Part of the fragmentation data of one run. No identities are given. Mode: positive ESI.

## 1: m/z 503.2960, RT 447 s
strong (>30%): 102.0659 124.0784 131.0723 133.0831 137.0560 146.0890 177.1088
medium (5-30%): 111.0716 114.0910 115.0505 115.0697 136.0688 138.0289 144.0736 146.0678 151.0976 152.0604 155.0954 159.1027 160.9912 162.0345 168.1072 174.0652 175.0956 178.1118 188.1009 196.0820 203.1243 210.1072 260.7086 288.0750 338.0761 446.2173 469.2352 481.2369 486.2745

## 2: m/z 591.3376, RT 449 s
strong (>30%): 102.0648 124.0766 133.0819 146.0893 177.1056
medium (5-30%): 111.0685 115.0713 117.0864 131.0621 134.0859 139.0491 144.0734 151.0565 152.0548 155.0938 159.0940 160.0398 165.0645 166.0835 168.1016 174.0683 175.0859 178.1083 180.0959 188.0959 189.0391 190.1127 204.0615 209.0906 221.1306 233.0605 262.1176 265.1592 306.1416 437.2206 579.2766

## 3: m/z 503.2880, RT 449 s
strong (>30%): 102.0645 124.0761 133.0822 146.0885 177.1069
medium (5-30%): 79.0952 117.0861 120.0614 125.0519 134.0388 137.0620 139.0487 140.0630 144.0718 147.1103 149.1302 152.0508 166.0883 168.0984 174.0610 175.0721 177.0740 178.1063 182.0521 187.0855 190.0881 231.1280 284.1335 347.1590 380.0618 393.1833 437.2121 438.2109 439.2101 464.5173 481.2300

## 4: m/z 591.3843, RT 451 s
strong (>30%): 102.0729 124.0866 133.0925 177.1205
medium (5-30%): 115.0809 117.0963 131.0747 134.0959 144.0841 146.1001 152.0664 155.1064 166.0985 168.1126 174.0792 190.1277 196.0954 207.0672 221.1480
weak (<5%): 111.0784 125.0908 139.0610 159.1075 164.1039 178.1237 179.1310 182.0650 199.1310 239.1583 240.1225 265.1743 283.1871 287.1589 351.2022 525.3044 569.3322

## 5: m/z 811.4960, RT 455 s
strong (>30%): 102.0694 124.0829 133.0882 146.0969 168.1085 177.1142
medium (5-30%): 111.0772 113.0645 115.0773 117.0921 131.0709 137.0646 144.0783 155.1006 157.0884 159.1031 165.0842 166.0916 178.1189 188.1073 190.1192 193.1149 210.1155 219.1278 221.1388 223.1303 232.1317 235.7919 265.1637 266.1728 276.1599 287.1482 299.1518 303.6677 479.2569 802.4574

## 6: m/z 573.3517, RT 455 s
strong (>30%): 102.0692 124.0825 133.0885 146.0963 177.1135 286.1461 287.1496
medium (5-30%): 111.0724 115.0783 117.0936 121.0667 134.0901 144.0792 151.1026 155.1009 166.0905 168.1072 175.1019 188.0934 189.0415 196.0926 199.0929 199.1283 201.0556 207.0542 210.1168 221.1377 222.1415 233.0737 254.1451 323.2538 349.1809 437.2381 497.2886 525.2992 535.3077

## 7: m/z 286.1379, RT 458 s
strong (>30%): 135.0416 201.0509
medium (5-30%): 115.0531 143.0465 159.0405 171.0409 173.0560 202.0532 286.1377
weak (<5%): 103.0528 112.0744 116.0565 117.0672 136.0450 144.0493 151.0961 172.0437 174.0586 203.0567

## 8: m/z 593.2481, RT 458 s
strong (>30%): 308.1187
medium (5-30%): 102.0657 124.0786 133.0831 146.0895 177.1078 309.1210 326.1279
weak (<5%): 111.0704 115.0725 116.0695 117.0841 131.0670 134.0892 136.0477 144.0738 147.0344 147.0401 152.0578 155.0954 166.0855 168.1001 180.0984 184.1118 188.0992 190.1163 196.0798 199.1212 210.1135 218.0930 221.1302 232.1227 303.1095 309.1770 310.1277 327.1326

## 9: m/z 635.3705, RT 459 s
strong (>30%): 102.0660 124.0781 133.0834 146.0902 177.1074
medium (5-30%): 111.0707 117.0905 125.0784 131.0619 144.0730 152.0580 155.0958 157.0842 166.0875 168.1031 175.0934 180.0910 188.0995 190.1187 193.0985 199.1193 206.7692 218.1006 221.1341 233.0670 240.1060 251.0747 254.1513 283.1223 286.1386 295.1060 349.2615 365.1415 372.1830 393.1967 525.2676

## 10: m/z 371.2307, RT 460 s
strong (>30%): 145.0297 177.0557
medium (5-30%): 116.0711 121.1013 132.0112 134.1046 135.0441 136.0575 137.0656 138.0650 146.0353 147.0361 149.0599 149.1143 152.0811 161.0629 167.0469 173.1361 176.8332 178.0601 179.0579 181.0637 184.0529 193.0651 210.0644 243.1239 253.0881 254.0968 282.2131 285.1215 287.1398 291.1044 310.0073 312.2005 357.0847 369.2150

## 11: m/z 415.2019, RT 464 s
strong (>30%): 119.0839
medium (5-30%): 103.0554 107.0851 120.0866 121.0989 129.0519 133.0609 134.0960 135.0771 139.0061 157.1008 169.0969 201.1591 299.1285 313.1984 357.2757
weak (<5%): 46.0040 104.0566 117.0054 135.1122 161.0014 171.1143 174.0347 185.0222 196.1651 199.1609 211.1370 231.1676 241.1879 255.8945 261.1873 273.2128 319.8537 322.2471 341.1754 398.2646

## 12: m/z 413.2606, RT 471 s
strong (>30%): 119.0852 413.2607
medium (5-30%): 357.2720
weak (<5%): 55.0815 93.0722 105.0965 107.0875 109.0640 113.9777 119.1117 121.0998 122.0612 133.1026 135.0828 135.1172 145.1006 155.0092 186.1290 187.1474 192.1236 229.1537 231.0643 254.0152 257.2696 271.2210 277.2080 295.2000 314.1944 320.1416 336.8604 339.1115 345.2039 354.0571 365.9406 373.2278 411.2672

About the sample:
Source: Homo sapiens
Mass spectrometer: maXis
Study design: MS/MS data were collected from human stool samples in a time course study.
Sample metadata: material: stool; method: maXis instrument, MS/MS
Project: Human Stool Study from Human Stool
MassIVE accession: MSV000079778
